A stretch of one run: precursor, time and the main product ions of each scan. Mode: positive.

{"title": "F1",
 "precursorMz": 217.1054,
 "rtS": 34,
 "mz_values": [84.083,90.057,101.080,105.034,131.975,144.076,151.057,158.129,163.114,166.101,171.079,173.129,179.109,186.976,189.039,194.920,195.052,198.019,202.109,203.096,215.025,217.105],
 "intensity_values": [5,7,6,23,6,6,5,5,5,6,6,16,9,6,5,5,23,5,7,5,11,100]}

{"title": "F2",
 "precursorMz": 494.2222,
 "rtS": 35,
 "mz_values": [117.071,145.064,162.088,163.075,180.101,181.105],
 "intensity_values": [14,17,7,10,100,9]}

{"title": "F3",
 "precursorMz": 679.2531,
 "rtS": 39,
 "mz_values": [163.070,250.971,337.105,338.105,365.134,366.141,367.134,551.565,608.542],
 "intensity_values": [3,3,82,8,100,18,5,3,3]}

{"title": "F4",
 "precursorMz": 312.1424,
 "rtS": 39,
 "mz_values": [105.037,117.069,118.074,145.066,148.076,149.058,162.087,169.122,171.079,172.056,174.091,180.106,202.080,204.097,204.115,240.955,258.123,276.120,280.181,283.023,294.135,310.179],
 "intensity_values": [6,15,3,6,4,100,7,4,4,4,5,6,4,5,5,4,4,5,4,10,25,4]}

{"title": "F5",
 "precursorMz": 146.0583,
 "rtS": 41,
 "mz_values": [81.069,97.028,99.058,101.117,104.004,115.050,115.999,117.056,117.070,118.060,122.023,127.072,127.111,128.050,142.982,146.059],
 "intensity_values": [3,3,3,3,2,3,3,2,5,4,2,7,3,7,2,100]}

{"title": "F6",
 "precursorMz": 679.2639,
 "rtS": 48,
 "mz_values": [337.104,338.109,365.082,365.135,366.139],
 "intensity_values": [53,11,3,100,15]}

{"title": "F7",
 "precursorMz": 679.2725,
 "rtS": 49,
 "mz_values": [212.086,324.998,337.104,338.107,365.135,366.141,367.137],
 "intensity_values": [4,3,52,18,100,24,4]}

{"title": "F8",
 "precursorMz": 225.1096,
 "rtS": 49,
 "mz_values": [84.080,96.053,105.032,113.964,131.051,138.048,150.053,161.970,165.062,165.082,172.011,179.064,180.009,180.083,189.056,190.057,190.960,198.913,207.082,207.990,209.064,225.111],
 "intensity_values": [6,6,12,8,6,8,6,7,7,7,7,7,7,6,6,5,6,6,6,6,6,100]}

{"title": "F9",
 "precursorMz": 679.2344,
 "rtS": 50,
 "mz_values": [337.105,338.108,364.926,365.052,365.136,366.138,367.144,505.980],
 "intensity_values": [50,14,3,4,100,22,7,3]}

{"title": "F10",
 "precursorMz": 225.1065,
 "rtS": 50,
 "mz_values": [80.048,105.035,112.088,116.041,121.026,123.078,148.096,151.028,153.056,154.921,154.982,161.969,169.009,178.087,179.979,182.075,182.986,206.078,208.020,209.044,220.872,223.028],
 "intensity_values": [47,100,51,37,49,43,45,51,49,55,45,47,55,51,43,51,47,82,53,43,47,41]}

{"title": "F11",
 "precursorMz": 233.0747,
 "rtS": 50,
 "mz_values": [101.059,105.031,107.083,108.958,139.072,151.113,156.033,160.992,167.026,167.069,172.113,178.035,178.058,178.997,197.014,207.020,209.063,215.023,217.990,219.060,228.108,233.078],
 "intensity_values": [2,10,3,3,3,3,3,3,3,3,3,4,4,2,7,3,10,5,3,4,4,100]}

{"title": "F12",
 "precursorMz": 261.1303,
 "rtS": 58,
 "mz_values": [102.047,125.093,127.052,132.100,137.063,143.105,162.083,171.084,173.027,180.090,187.008,196.018,199.064,216.099,217.073,222.073,224.101,229.126,233.044,235.088,243.031,261.128],
 "intensity_values": [5,6,5,6,9,16,9,52,4,100,4,4,6,3,11,4,3,3,5,9,5,74]}

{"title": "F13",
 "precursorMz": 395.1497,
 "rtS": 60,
 "mz_values": [125.097,143.103,145.058,155.040,181.057,183.098,195.182,199.063,217.072,233.081,233.281,237.036,253.052,254.065,255.042,270.924,281.072,293.087,305.086,314.136,351.104,376.989],
 "intensity_values": [7,7,6,6,6,14,7,10,26,100,6,7,27,9,7,6,7,7,6,10,7,6]}

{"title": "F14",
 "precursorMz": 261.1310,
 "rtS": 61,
 "mz_values": [107.083,116.090,134.974,135.054,139.074,143.104,145.064,159.034,162.967,171.086,174.974,180.089,208.047,217.071,220.923,221.072,224.036,235.044,243.032,244.033,249.103,261.127],
 "intensity_values": [4,4,3,4,5,13,5,3,4,5,4,24,4,6,4,3,4,4,4,4,4,100]}

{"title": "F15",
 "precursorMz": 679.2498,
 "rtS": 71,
 "mz_values": [336.967,337.106,365.137,366.139,367.136],
 "intensity_values": [3,42,100,16,4]}

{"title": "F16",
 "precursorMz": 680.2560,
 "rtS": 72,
 "mz_values": [325.154,337.103,338.109,365.135,366.137,480.447],
 "intensity_values": [3,48,4,100,22,4]}

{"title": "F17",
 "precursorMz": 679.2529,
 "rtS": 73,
 "mz_values": [337.105,338.111,365.082,365.135,366.140,481.569],
 "intensity_values": [62,17,8,100,28,3]}

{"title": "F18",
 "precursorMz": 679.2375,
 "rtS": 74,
 "mz_values": [105.030,286.010,305.047,337.102,338.105,365.087,365.135,366.141,367.129,430.908,432.993,437.974,579.564],
 "intensity_values": [4,4,4,75,10,6,100,31,3,3,3,3,3]}

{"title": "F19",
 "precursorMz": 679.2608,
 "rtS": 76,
 "mz_values": [337.106,338.107,365.134,366.139,367.147],
 "intensity_values": [58,13,100,24,5]}

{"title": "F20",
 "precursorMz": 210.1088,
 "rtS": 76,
 "mz_values": [105.034,135.041,149.015,149.059,149.101,150.062,172.075,175.146,175.969,193.239,194.146,204.992,205.893,207.052,210.111],
 "intensity_values": [25,9,6,100,6,12,7,11,9,5,4,9,6,5,27]}

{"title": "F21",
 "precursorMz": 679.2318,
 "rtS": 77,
 "mz_values": [286.185,297.790,337.034,337.106,338.112,338.825,365.134,366.141,397.958,405.975,447.178,491.009,491.080,529.017,591.058],
 "intensity_values": [4,3,3,57,15,3,100,19,3,3,3,4,3,3,4]}

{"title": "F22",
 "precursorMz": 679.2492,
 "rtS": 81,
 "mz_values": [337.104,338.103,365.065,365.135,366.138],
 "intensity_values": [73,7,5,100,24]}

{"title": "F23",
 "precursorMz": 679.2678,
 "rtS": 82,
 "mz_values": [128.090,337.104,338.110,339.111,365.134,366.138,367.141],
 "intensity_values": [3,66,11,6,100,22,6]}

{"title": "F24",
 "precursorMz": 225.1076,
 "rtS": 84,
 "mz_values": [79.053,95.050,105.034,106.028,109.067,112.962,116.000,136.929,141.952,145.015,152.034,153.018,168.933,180.065,181.057,182.918,189.127,209.118,215.113,217.043,219.013,225.109],
 "intensity_values": [8,8,6,9,6,9,9,7,7,6,8,9,11,7,9,10,7,7,7,8,10,100]}

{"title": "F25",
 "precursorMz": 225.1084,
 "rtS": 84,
 "mz_values": [106.036,117.002,119.085,127.074,131.974,149.058,149.094,159.948,159.971,161.968,179.005,180.051,182.949,184.957,187.080,196.006,197.008,199.016,203.017,207.107,215.033,225.109],
 "intensity_values": [10,9,6,8,6,7,7,6,6,7,9,9,7,9,8,7,15,6,17,9,9,100]}

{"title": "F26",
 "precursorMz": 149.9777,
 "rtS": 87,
 "mz_values": [91.056,95.051,100.997,101.012,102.968,105.033,132.003,149.976],
 "intensity_values": [9,12,14,13,11,100,21,35]}

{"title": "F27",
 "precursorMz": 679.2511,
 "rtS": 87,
 "mz_values": [337.102,338.108,365.135,366.138],
 "intensity_values": [75,7,100,32]}

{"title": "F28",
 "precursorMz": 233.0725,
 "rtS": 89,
 "mz_values": [105.032,108.083,139.043,169.092,179.000,179.026,186.093,197.110,201.051,209.025,209.063,217.112,218.074,230.049],
 "intensity_values": [100,32,38,57,42,54,28,50,34,64,33,38,30,26]}

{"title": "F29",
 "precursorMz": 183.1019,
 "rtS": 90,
 "mz_values": [93.067,97.062,97.969,105.045,107.949,109.081,110.102,113.962,115.980,123.081,125.058,131.976,138.095,140.962,141.957,155.106,155.972,159.969,165.089,183.099],
 "intensity_values": [4,5,8,4,4,4,3,14,3,4,11,14,4,4,10,4,5,64,34,100]}

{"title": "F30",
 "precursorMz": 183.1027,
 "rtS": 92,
 "mz_values": [95.087,97.064,97.966,99.045,113.961,117.978,120.914,123.074,125.059,127.079,131.976,137.092,141.959,147.077,155.106,159.969,160.972,161.965,165.090,177.010,183.102],
 "intensity_values": [6,7,4,17,6,5,5,15,29,4,12,9,15,5,8,23,5,6,28,7,100]}

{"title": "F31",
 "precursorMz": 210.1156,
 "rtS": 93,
 "mz_values": [84.958,97.048,105.033,107.084,113.058,116.987,147.045,149.058,150.047,163.113,165.016,166.054,197.013,201.043,210.113],
 "intensity_values": [6,7,23,6,5,7,6,100,4,4,4,8,4,15,71]}

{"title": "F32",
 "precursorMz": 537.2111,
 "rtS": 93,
 "mz_values": [225.112,233.045,291.085,337.104,338.107,339.110],
 "intensity_values": [13,3,3,100,16,8]}

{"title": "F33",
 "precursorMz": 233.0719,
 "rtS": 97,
 "mz_values": [105.034,114.058,146.994,178.998,200.063,204.000,208.954,209.064,210.968,217.004,228.998],
 "intensity_values": [100,34,31,32,31,24,34,34,25,34,34]}

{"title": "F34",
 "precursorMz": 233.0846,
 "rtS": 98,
 "mz_values": [101.060,105.036,115.055,122.063,130.979,131.002,135.088,179.005,204.103,209.068,215.017,229.188],
 "intensity_values": [46,65,19,37,21,18,26,21,28,100,28,19]}

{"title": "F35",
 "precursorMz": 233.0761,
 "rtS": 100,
 "mz_values": [87.041,105.026,119.084,137.080,143.046,149.011,171.071,179.006,179.067,197.012,197.117,204.944,209.066,215.027,215.102,233.077],
 "intensity_values": [4,4,3,4,3,3,2,7,5,6,3,3,16,8,3,100]}

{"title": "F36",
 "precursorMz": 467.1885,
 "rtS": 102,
 "mz_values": [85.011,116.070,139.040,145.016,165.035,168.071,197.020,255.057,267.046,284.070,287.084,290.874,302.081,322.074,325.189,337.112,373.194,395.074,404.094,409.039,419.131,467.192],
 "intensity_values": [8,8,10,9,7,7,11,9,9,10,9,11,11,18,7,11,9,9,8,7,8,100]}

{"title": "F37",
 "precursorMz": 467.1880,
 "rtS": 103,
 "mz_values": [105.027,127.037,149.052,181.109,192.971,211.050,233.077,237.132,239.064,265.111,291.088,321.097,322.101,323.838,330.063,341.091,414.422,424.906,437.158,442.805,465.191,467.194],
 "intensity_values": [7,7,8,9,9,8,46,10,8,8,8,8,11,7,10,7,8,10,10,8,7,100]}

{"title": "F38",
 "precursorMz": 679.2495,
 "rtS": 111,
 "mz_values": [337.105,338.108,365.135,365.701,366.136,367.136,395.042],
 "intensity_values": [66,9,100,3,25,4,4]}

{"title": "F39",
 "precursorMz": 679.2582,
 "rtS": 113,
 "mz_values": [337.105,338.111,365.134,365.214,366.141],
 "intensity_values": [49,5,100,3,17]}

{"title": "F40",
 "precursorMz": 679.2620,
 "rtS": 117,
 "mz_values": [337.104,338.108,365.136,366.139,367.135],
 "intensity_values": [42,5,100,22,4]}

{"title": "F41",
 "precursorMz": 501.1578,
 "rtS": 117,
 "mz_values": [105.034,112.050,150.065,178.060,181.084,208.061,239.001,270.099,283.150,289.026,317.082,323.078,339.038,340.126,368.931,369.118,428.961,471.091,471.172,498.823,499.102,501.156],
 "intensity_values": [3,3,3,3,2,2,3,3,3,2,3,2,3,3,3,3,2,3,4,4,2,100]}

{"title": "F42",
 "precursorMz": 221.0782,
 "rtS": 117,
 "mz_values": [84.082,105.033,110.974,135.007,142.072,149.058,151.039,154.998,156.988,159.065,162.975,173.047,174.101,176.031,178.060,178.124,179.033,192.030,196.932,202.051,215.016,221.078],
 "intensity_values": [9,10,9,6,12,6,6,7,8,8,7,6,10,7,9,7,7,11,8,8,9,100]}

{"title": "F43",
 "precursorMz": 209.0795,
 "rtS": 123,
 "mz_values": [105.032,119.080,123.081,148.051,149.058,149.097,178.070,179.033,180.029,184.050,194.008,194.057,199.046,209.076],
 "intensity_values": [15,10,9,15,26,14,8,9,12,12,8,7,8,100]}

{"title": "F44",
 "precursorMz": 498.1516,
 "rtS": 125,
 "mz_values": [115.035,116.070,133.047,185.081,186.083,194.055,195.061,197.077,209.083,227.092,251.123,259.073,260.071,281.102,317.049,317.112,337.105,347.131,365.137,453.158,496.157,498.153],
 "intensity_values": [11,13,21,100,12,20,11,11,17,11,15,16,11,20,12,15,26,15,13,10,12,94]}

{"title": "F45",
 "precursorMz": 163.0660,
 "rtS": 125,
 "mz_values": [77.037,78.006,102.029,105.032,105.048,106.057,117.051,127.040,139.985],
 "intensity_values": [17,16,10,100,21,18,16,14,11]}

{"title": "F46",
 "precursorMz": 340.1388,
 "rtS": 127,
 "mz_values": [129.071,139.048,150.059,163.073,164.079,168.046,174.094,180.095,181.045,181.112,182.085,188.017,189.038,192.101,260.074,273.230,283.080,296.160,313.202,337.106,338.105,340.139],
 "intensity_values": [5,3,4,46,4,4,7,5,4,4,4,4,5,7,4,4,4,4,3,6,100,4]}

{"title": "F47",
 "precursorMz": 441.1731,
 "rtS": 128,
 "mz_values": [84.078,104.072,136.059,140.069,186.091,229.113,233.083,246.999,275.990,282.084,287.117,315.082,328.084,329.133,336.128,365.133,374.112,396.919,417.684,439.130,439.168,441.174],
 "intensity_values": [10,7,9,9,8,8,20,7,9,8,8,8,7,7,11,10,16,9,10,11,13,100]}

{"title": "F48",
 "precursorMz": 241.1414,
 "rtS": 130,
 "mz_values": [85.105,98.977,105.034,121.102,124.113,139.046,164.072,175.068,181.119,187.045,194.077,197.042,197.130,201.047,204.074,207.136,208.813,212.013,228.019,235.110,239.087,241.138],
 "intensity_values": [4,5,12,7,5,6,5,8,5,7,6,8,6,7,6,5,5,5,5,5,5,100]}

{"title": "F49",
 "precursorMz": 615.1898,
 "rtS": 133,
 "mz_values": [301.072,337.105,338.108,339.109],
 "intensity_values": [10,100,22,3]}

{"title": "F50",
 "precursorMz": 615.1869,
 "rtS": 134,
 "mz_values": [299.146,301.070,337.104,338.071,338.106],
 "intensity_values": [3,13,100,5,24]}

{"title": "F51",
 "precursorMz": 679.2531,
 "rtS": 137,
 "mz_values": [313.105,337.103,338.021,338.102,339.112,365.133,366.136],
 "intensity_values": [3,42,4,7,5,100,14]}

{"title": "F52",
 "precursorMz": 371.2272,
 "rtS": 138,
 "mz_values": [86.095,89.059,128.070,133.086,172.997,177.111,178.116,179.129,183.111,207.046,221.141,222.122,231.144,231.217,301.065,327.207,337.245,349.026,350.099,352.151,369.127,371.227],
 "intensity_values": [11,94,11,100,10,86,6,8,7,9,9,8,7,10,6,23,8,8,9,9,7,81]}

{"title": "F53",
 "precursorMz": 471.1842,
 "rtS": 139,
 "mz_values": [155.076,159.095,163.105,195.076,203.054,209.100,234.083,243.089,257.051,267.040,268.080,338.921,348.097,369.152,371.081,388.011,402.013,416.124,440.162,451.039,455.402,471.186],
 "intensity_values": [7,6,7,6,6,6,15,6,7,7,6,6,8,8,6,6,7,6,8,7,6,100]}

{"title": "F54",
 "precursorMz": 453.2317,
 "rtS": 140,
 "mz_values": [113.058,145.051,163.066,171.014,179.037,182.068,192.033,197.027,223.107,236.068,249.107,283.154,327.027,344.005,353.423,357.005,394.125,429.098,435.218,437.220,451.209,453.228],
 "intensity_values": [10,10,12,11,11,10,10,10,9,10,10,12,10,9,9,12,13,10,54,11,18,100]}

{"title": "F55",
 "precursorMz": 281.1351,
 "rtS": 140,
 "mz_values": [96.989,97.102,124.089,125.003,148.075,160.077,160.989,175.021,180.105,186.035,194.024,198.050,200.049,247.217,251.096,265.143,268.079,271.080,279.051,279.081,279.136,281.135],
 "intensity_values": [5,7,4,7,5,6,5,5,5,5,4,5,5,5,4,6,8,5,6,5,5,100]}

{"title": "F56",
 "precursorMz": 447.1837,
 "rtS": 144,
 "mz_values": [149.062,207.085,208.131,233.077,253.070,267.144,274.104,274.138,275.048,285.130,286.137,304.087,317.092,326.196,346.238,372.050,373.148,373.177,375.080,444.266,445.254,447.187],
 "intensity_values": [9,7,7,14,6,7,6,6,6,13,6,7,6,6,8,6,6,8,7,7,12,100]}

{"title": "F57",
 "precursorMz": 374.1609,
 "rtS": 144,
 "mz_values": [105.031,117.065,138.091,149.060,151.060,162.089,163.076,165.056,180.103,181.107,183.034,193.123,195.060,202.985,249.066,270.919,283.990,285.113,291.179,316.190,339.119,363.213],
 "intensity_values": [17,16,9,54,10,10,21,52,100,13,9,10,27,10,12,9,11,13,10,10,9,11]}

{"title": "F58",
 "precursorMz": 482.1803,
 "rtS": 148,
 "mz_values": [117.068,137.057,145.065,151.039,153.055,180.101,181.053,181.106,208.070,220.992,237.108,265.102,282.105,303.086,304.091,305.779,363.206,377.148,407.071,409.053,423.229,467.232],
 "intensity_values": [12,9,19,51,10,81,11,23,12,9,10,9,9,100,12,11,14,9,9,9,27,18]}

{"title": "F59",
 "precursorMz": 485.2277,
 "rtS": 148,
 "mz_values": [123.046,145.065,151.040,162.085,180.105,231.050,247.180,294.144,295.117,303.087,304.088,334.104,387.135,405.154,423.227,424.242,437.139,467.151,467.216,482.185,483.159,485.229],
 "intensity_values": [23,15,23,16,29,22,15,11,11,66,30,16,23,11,100,13,13,12,17,12,36,43]}

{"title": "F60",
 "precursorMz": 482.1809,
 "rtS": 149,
 "mz_values": [137.061,151.038,163.085,165.056,180.101,181.103,231.054,236.149,265.097,267.154,295.149,297.164,303.085,304.086,338.116,352.180,363.207,387.130,407.227,421.159,423.227,467.220],
 "intensity_values": [13,19,13,14,98,20,15,11,13,15,16,14,100,30,13,12,14,12,13,15,37,12]}

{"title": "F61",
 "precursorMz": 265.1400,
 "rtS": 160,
 "mz_values": [99.085,120.082,129.090,135.045,147.058,147.077,156.098,161.094,166.040,169.047,173.105,180.105,182.110,191.101,194.928,207.016,207.101,219.087,248.076,249.110,263.120,265.141],
 "intensity_values": [9,10,8,5,6,7,5,5,6,6,6,7,5,12,5,5,5,6,9,22,12,100]}

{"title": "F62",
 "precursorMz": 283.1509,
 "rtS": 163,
 "mz_values": [80.022,81.025,81.071,101.060,108.041,123.040,131.087,139.041,156.010,167.020,167.075,168.093,201.000,207.100,219.138,225.105,251.122,263.092,265.022,266.075,270.058,283.151],
 "intensity_values": [13,7,7,8,7,90,9,9,19,7,10,9,9,13,8,10,13,7,7,11,10,100]}

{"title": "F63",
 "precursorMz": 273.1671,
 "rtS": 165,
 "mz_values": [93.074,105.031,107.069,117.065,121.107,130.968,136.113,145.031,172.045,191.070,228.983,229.042,231.086,232.073,235.119,237.143,249.864,252.089,263.121,270.067,271.136,273.166],
 "intensity_values": [9,10,7,11,10,9,9,8,7,8,8,8,9,8,8,8,10,14,8,8,13,100]}

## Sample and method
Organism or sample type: Homo sapiens
MS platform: maXis
Study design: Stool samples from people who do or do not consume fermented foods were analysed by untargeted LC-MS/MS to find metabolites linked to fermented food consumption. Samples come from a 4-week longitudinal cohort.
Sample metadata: material: feces
Data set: Danone fermentation study
Tags: fecal, fermentation, fermented foods
